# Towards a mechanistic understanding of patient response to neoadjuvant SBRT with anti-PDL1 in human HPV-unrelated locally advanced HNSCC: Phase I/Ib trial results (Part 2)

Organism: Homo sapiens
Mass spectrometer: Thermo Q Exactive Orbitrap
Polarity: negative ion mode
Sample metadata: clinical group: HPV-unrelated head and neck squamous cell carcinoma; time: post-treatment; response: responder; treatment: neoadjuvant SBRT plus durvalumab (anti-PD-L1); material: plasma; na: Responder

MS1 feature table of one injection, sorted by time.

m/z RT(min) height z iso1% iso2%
334.047 1.79 4.8e4 - - -
469.227 1.79 4.6e4 - - -
160.953 1.79 2.9e4 - - -
248.080 1.79 2.0e5 2 28 -
180.102 1.79 9.2e4 - - -
99.924 1.79 6.2e4 - - -
262.123 1.79 5.9e4 - - -
192.964 1.79 3.4e4 - - -
131.070 1.79 2.5e4 - - -
242.943 1.80 9.3e4 - - -
304.914 1.80 7.0e4 - - -
141.091 1.80 4.6e4 - - -
209.084 1.80 3.9e4 - - -
256.959 1.80 3.8e4 - - -
159.978 1.80 3.4e4 - - -
118.965 1.80 3.2e4 - - -
218.982 1.80 2.4e4 - - -
288.936 1.80 2.2e4 - - -
193.086 1.80 2.0e4 - - -
345.050 1.80 1.8e5 1 15 -
471.241 1.80 1.7e5 1 25 -
221.066 1.80 1.5e5 - - -
172.993 1.80 1.5e5 - - -
505.207 1.80 1.3e5 - - -
363.060 1.80 1.3e5 1 14 -
115.919 1.80 1.1e5 - - -
343.140 1.80 1.0e5 - - -
267.072 1.80 9.1e4 - - -
255.233 1.80 8.5e4 - - -
300.044 1.80 8.2e4 - - -
297.134 1.80 8.0e4 - - -
166.923 1.80 7.9e4 - - -
223.097 1.80 6.9e4 - - -
301.041 1.80 6.4e4 - - -
353.032 1.80 6.1e4 - - -
307.052 1.80 5.2e4 - - -
315.145 1.80 3.9e4 - - -
149.936 1.80 3.8e4 - - -
261.025 1.80 3.6e4 - - -
136.931 1.80 3.6e4 - - -
279.999 1.80 3.6e4 - - -
225.113 1.80 3.5e4 - - -
130.982 1.80 3.3e4 - - -
611.379 1.80 3.0e4 - - -
193.926 1.80 2.7e4 - - -
204.943 1.80 2.6e4 - - -
342.000 1.80 2.6e4 - - -
165.836 1.80 2.5e4 - - -
76.968 1.80 2.3e4 - - -
153.091 1.80 2.3e4 - - -
323.030 1.80 2.2e4 - - -
163.951 1.80 2.1e4 - - -
201.025 1.80 2.0e4 - - -
162.838 1.80 2.0e4 - - -
128.958 1.80 2.0e4 - - -
241.107 1.80 1.8e4 - - -
311.150 1.80 1.8e4 - - -
446.291 1.81 4.7e4 - - -
347.171 1.81 2.8e4 - - -
183.138 1.82 1.6e5 - - -
146.024 1.82 1.3e5 - - -
401.916 1.82 1.2e5 - - -
399.919 1.82 1.2e5 - - -
153.867 1.82 1.1e5 - - -
564.330 1.82 1.0e5 - - -
363.943 1.82 9.5e4 - - -
427.216 1.82 7.4e4 - - -
155.864 1.82 6.8e4 - - -
365.939 1.82 6.8e4 - - -
581.245 1.82 5.9e4 - - -
377.022 1.82 5.7e4 - - -
403.912 1.82 4.8e4 - - -
459.097 1.82 4.6e4 - - -
317.197 1.82 4.6e4 - - -
433.094 1.82 4.2e4 - - -
339.002 1.82 4.0e4 - - -
427.145 1.82 3.8e4 - - -
187.009 1.82 3.7e4 - - -
258.171 1.82 3.3e4 - - -
257.819 1.82 2.9e4 - - -
81.033 1.82 2.9e4 - - -
236.979 1.82 2.8e4 - - -
158.870 1.82 2.5e4 - - -
255.822 1.82 2.5e4 - - -
158.911 1.82 2.2e4 - - -
181.086 1.82 2.0e4 - - -
132.899 1.82 1.8e4 - - -
192.927 1.82 1.8e4 - - -
159.938 1.82 1.7e4 - - -
80.915 1.82 1.6e4 - - -
129.029 1.82 1.6e4 - - -
341.197 1.82 1.6e4 - - -
369.174 1.82 1.8e5 1 21 -
197.807 1.82 1.4e5 - - -
195.810 1.82 1.3e5 - - -
220.941 1.82 7.8e4 - - -
317.160 1.82 7.7e4 - - -
395.147 1.82 7.7e4 - - -
307.139 1.82 4.4e4 - - -
590.346 1.82 3.3e4 - - -
297.065 1.82 3.1e4 - - -
237.113 1.82 3.0e4 - - -
302.073 1.82 2.8e4 - - -
449.141 1.82 2.6e4 - - -
151.112 1.82 2.3e4 - - -
125.096 1.82 2.3e4 - - -
303.145 1.82 2.2e4 - - -
295.155 1.82 2.0e4 - - -
160.867 1.82 1.6e4 - - -
227.201 1.82 1.3e4 - - -
244.908 1.83 9.6e4 - - -
246.905 1.83 8.5e4 - - -
323.045 1.83 4.4e4 - - -
261.074 1.83 4.0e4 - - -
307.080 1.83 3.6e4 - - -
167.107 1.83 3.3e4 - - -
189.112 1.83 1.5e4 - - -
117.018 1.83 1.4e4 - - -
443.141 1.84 4.2e4 - - -
481.280 1.84 3.7e4 - - -
265.093 1.84 2.8e4 - - -
516.294 1.84 2.0e4 - - -
136.015 1.84 1.2e4 - - -
305.032 1.84 1.1e4 - - -
215.128 1.84 2.0e5 - - -
123.901 1.84 1.1e5 - - -
425.158 1.84 8.3e4 - - -
132.867 1.84 8.2e4 - - -
457.169 1.84 6.9e4 - - -
629.266 1.84 5.4e4 - - -
134.864 1.84 4.9e4 - - -
171.831 1.84 3.9e4 - - -
565.334 1.84 2.3e4 - - -
371.171 1.84 2.0e4 - - -
287.186 1.84 1.7e4 - - -
155.107 1.84 1.4e4 - - -
160.105 1.84 1.3e4 - - -
227.128 1.85 1.9e5 1 13 -
290.197 1.85 1.9e5 - - -
187.097 1.85 1.1e5 - - -
554.346 1.85 8.0e4 - - -
167.836 1.85 7.0e4 - - -
272.187 1.85 4.6e4 - - -
135.044 1.85 4.6e4 - - -
319.176 1.85 4.1e4 - - -
347.244 1.85 2.8e4 - - -
251.128 1.85 2.5e4 - - -
136.862 1.85 2.3e4 - - -
530.301 1.85 2.3e4 - - -
578.346 1.85 2.0e4 - - -
127.896 1.85 1.5e4 - - -
127.112 1.85 1.4e4 - - -
608.318 1.85 1.1e4 - - -
229.144 1.86 2.1e5 1 13 -
289.166 1.86 1.8e5 1 14 -
102.955 1.86 4.8e4 - - -
253.144 1.86 4.4e4 - - -
361.205 1.86 3.7e4 - - -
182.988 1.86 3.6e4 - - -
239.128 1.86 1.6e4 - - -
301.166 1.86 1.5e4 - - -
412.966 1.87 5.5e4 - - -
373.187 1.87 5.3e4 - - -
104.952 1.87 1.4e4 - - -
259.155 1.88 1.6e5 1 12 -
517.229 1.88 1.6e5 1 29 -
165.040 1.88 7.2e4 - - -
583.256 1.88 6.9e4 - - -
209.081 1.88 1.7e4 - - -
78.917 1.88 1.1e4 - - -
94.924 1.88 1.1e4 - - -
223.798 1.88 1.0e4 - - -
197.118 1.88 1.5e5 - - -
283.104 1.88 1.2e5 - - -
582.377 1.88 9.8e4 1 34 -
310.164 1.88 9.5e4 - - -
237.098 1.88 9.2e4 - - -
169.833 1.88 8.2e4 - - -
161.099 1.88 5.4e4 - - -
208.109 1.88 5.3e4 - - -
114.935 1.88 4.1e4 - - -
125.899 1.88 4.0e4 - - -
169.122 1.88 3.6e4 - - -
359.066 1.88 3.4e4 - - -
297.119 1.88 3.2e4 - - -
558.333 1.88 2.8e4 - - -
155.070 1.88 2.6e4 - - -
222.120 1.88 2.5e4 - - -
225.149 1.88 2.4e4 - - -
209.118 1.88 1.8e4 - - -
347.046 1.88 1.6e4 - - -
405.268 1.88 1.6e4 - - -
164.082 1.88 1.6e4 - - -
297.171 1.88 1.6e4 - - -
251.113 1.88 1.5e4 - - -
194.973 1.88 1.4e4 - - -
301.202 1.88 1.4e4 - - -
205.107 1.88 1.3e4 - - -
151.050 1.88 1.3e4 - - -
253.093 1.88 1.3e4 - - -
89.940 1.88 1.2e4 - - -
636.349 1.88 1.2e4 - - -
267.108 1.88 1.2e4 - - -
343.070 1.88 1.1e4 - - -
885.549 1.88 1.1e4 - - -
858.678 1.88 1.0e4 - - -
147.055 1.88 1.0e4 - - -
288.182 1.88 9.1e3 - - -
147.945 1.88 8.8e3 - - -
278.153 1.89 4.9e4 - - -
149.060 1.89 2.9e4 - - -
163.075 1.89 2.4e4 - - -
507.223 1.90 2.1e5 1 28 -
138.018 1.90 1.1e5 - - -
345.192 1.90 6.6e4 - - -
254.176 1.90 6.1e4 - - -
325.166 1.90 4.0e4 - - -
227.165 1.90 2.8e4 - - -
281.248 1.90 2.0e4 - - -
94.979 1.90 1.5e4 - - -
245.175 1.90 1.0e4 - - -
240.160 1.91 1.9e5 1 15 -
197.807 1.91 1.8e5 - - -
485.200 1.91 1.7e5 - - -
407.208 1.91 1.6e5 - - -
195.810 1.91 1.4e5 - - -
136.890 1.91 1.2e5 - - -
566.346 1.91 1.1e5 1 27 -
201.149 1.91 9.5e4 - - -
199.804 1.91 8.7e4 - - -
480.208 1.91 5.9e4 - - -
151.039 1.91 4.6e4 - - -
135.894 1.91 4.5e4 - - -
387.202 1.91 4.4e4 - - -
283.264 1.91 4.3e4 1 21 -
263.129 1.91 4.1e4 - - -
352.205 1.91 3.4e4 - - -
295.086 1.91 3.3e4 - - -
343.177 1.91 2.9e4 - - -
135.944 1.91 2.8e4 - - -
248.973 1.91 2.7e4 - - -
580.361 1.91 2.7e4 - - -
299.186 1.91 2.6e4 - - -
810.529 1.91 2.4e4 - - -
208.104 1.91 2.2e4 - - -
844.606 1.91 2.1e4 - - -
775.597 1.91 2.0e4 - - -
857.675 1.91 2.0e4 - - -
482.756 1.91 1.8e4 - - -
389.273 1.91 1.8e4 - - -
209.102 1.91 1.8e4 - - -
137.891 1.91 1.7e4 - - -
201.801 1.91 1.5e4 - - -
719.535 1.91 1.5e4 - - -
855.659 1.91 1.4e4 - - -
335.021 1.91 1.3e4 - - -
155.045 1.91 1.3e4 - - -
302.197 1.91 1.2e4 - - -
185.154 1.91 1.2e4 - - -
101.034 1.91 1.1e4 - - -
470.349 1.91 1.0e4 - - -
216.853 1.91 1.0e4 - - -
102.018 1.91 9.5e3 - - -
315.181 1.91 3.2e4 - - -
125.096 1.91 1.4e4 - - -
139.061 1.91 6.6e3 - - -
187.133 1.92 1.5e5 1 13 -
199.133 1.93 1.0e5 - - -
619.289 1.93 9.1e4 - - -
150.001 1.93 7.8e4 - - -
219.105 1.93 5.4e4 - - -
272.127 1.93 5.4e4 - - -
83.049 1.93 3.0e4 - - -
556.325 1.93 2.9e4 - - -
357.123 1.93 2.5e4 - - -
327.218 1.93 2.5e4 - - -
331.249 1.93 2.1e4 - - -
581.238 1.93 1.7e4 - - -
241.181 1.93 1.6e4 - - -
79.955 1.93 1.6e4 - - -
267.160 1.93 1.0e4 - - -
271.191 1.93 9.3e3 - - -
119.946 1.93 9.3e3 - - -
776.601 1.93 8.0e3 - - -
812.542 1.93 7.7e3 - - -
401.218 1.94 1.7e5 1 21 -
333.207 1.94 7.9e4 - - -
213.113 1.94 5.9e4 - - -
239.067 1.94 5.0e4 - - -
256.192 1.94 4.8e4 - - -
211.133 1.94 1.8e4 - - -
118.931 1.94 8.7e3 - - -
802.560 1.94 8.4e3 - - -
174.121 1.94 8.3e3 - - -
794.546 1.94 7.0e3 - - -
176.082 1.94 6.9e3 - - -
129.091 1.95 1.0e5 - - -
255.160 1.95 4.3e4 - - -
429.180 1.95 3.3e4 - - -
818.592 1.95 2.2e4 1 41 -
275.169 1.95 2.1e4 - - -
778.561 1.95 7.7e3 - - -
786.530 1.95 7.3e3 - - -
855.595 1.95 7.2e3 - - -
197.082 1.95 7.0e3 - - -
351.203 1.96 1.6e5 - - -
365.164 1.96 6.6e4 1 21 -
279.164 1.96 6.2e4 - - -
480.309 1.96 4.6e4 1 29 -
141.091 1.96 3.8e4 - - -
276.181 1.96 3.4e4 - - -
152.034 1.96 3.3e4 - - -
482.254 1.96 3.2e4 - - -
745.550 1.96 3.1e4 - - -
269.176 1.96 2.3e4 - - -
851.563 1.96 1.7e4 - - -
183.010 1.96 1.1e4 - - -
287.223 1.96 8.4e3 - - -
864.576 1.96 7.8e3 - - -
811.533 1.96 7.7e3 - - -
309.174 1.96 1.4e5 1 14 -
530.302 1.96 1.0e5 1 31 33
112.987 1.96 7.2e4 - - -
215.165 1.96 5.7e4 - - -
557.320 1.96 3.3e4 - - -
365.210 1.96 3.2e4 - - -
115.002 1.96 2.7e4 - - -
608.318 1.96 1.9e4 - - -
103.002 1.96 1.3e4 - - -
305.215 1.97 6.6e4 - - -
287.186 1.97 1.9e4 - - -
589.303 1.97 1.8e4 - - -
165.091 1.98 1.0e5 1 9 -
353.200 1.98 5.5e4 - - -
433.236 1.98 2.5e4 - - -
323.190 1.98 1.7e4 - - -
285.207 1.99 1.1e4 - - -
270.207 2.00 5.0e4 - - -
603.302 2.00 4.5e4 - - -
307.195 2.00 3.5e4 - - -
367.216 2.00 1.0e4 - - -
257.176 2.01 7.0e4 - - -
283.191 2.01 5.5e4 1 19 -
213.149 2.01 4.6e4 - - -
177.091 2.01 2.2e4 - - -
455.268 2.01 9.7e3 - - -
820.564 2.01 6.2e3 - - -
160.070 2.01 6.0e3 - - -
446.170 2.01 6.0e3 - - -
580.362 2.01 8.8e4 1 32 -
804.576 2.01 7.5e4 1 47 -
830.592 2.01 5.1e4 1 54 -
391.286 2.01 3.8e4 - - -
850.560 2.01 2.9e4 - - -
556.317 2.01 2.7e4 - - -
788.545 2.01 1.9e4 1 48 -
268.192 2.01 1.6e4 - - -
854.591 2.01 1.3e4 - - -
343.213 2.01 9.2e3 - - -
366.222 2.01 8.2e3 - - -
391.316 2.01 7.2e3 - - -
412.171 2.01 7.1e3 - - -
520.393 2.01 6.7e3 - - -
437.291 2.02 5.2e4 - - -
131.011 2.03 1.6e4 - - -
229.180 2.03 1.5e4 - - -
230.104 2.04 6.8e3 - - -
239.059 2.05 8.1e4 - - -
143.107 2.06 1.3e5 - - -
271.191 2.06 2.6e4 - - -
293.176 2.06 7.9e4 - - -
282.207 2.09 3.9e4 - - -
227.165 2.09 1.0e5 - - -
102.001 2.09 1.8e4 - - -
166.061 2.09 1.6e4 - - -
112.050 2.09 1.5e4 - - -
377.301 2.09 1.4e4 - - -
255.100 2.11 1.9e4 - - -
377.290 2.11 1.8e4 - - -
131.023 2.11 1.7e4 - - -
206.068 2.11 1.6e4 - - -
172.070 2.11 1.8e4 - - -
122.071 2.11 1.4e4 - - -
193.072 2.11 1.3e4 - - -
459.202 2.13 1.8e5 1 27 -
82.003 2.13 1.7e4 - - -
473.217 2.14 7.5e4 - - -
224.094 2.14 3.8e4 - - -
205.036 2.14 3.4e4 - - -
193.035 2.14 3.4e4 - - -
218.031 2.14 3.0e4 - - -
220.047 2.15 2.4e4 - - -
204.088 2.15 3.4e4 - - -
119.060 2.15 3.3e4 - - -
84.019 2.15 3.0e4 - - -
243.100 2.15 2.9e4 - - -
454.273 2.17 3.9e4 - - -
214.060 2.18 2.9e4 - - -
160.038 2.18 2.1e5 - - -
114.008 2.18 2.1e5 - - -
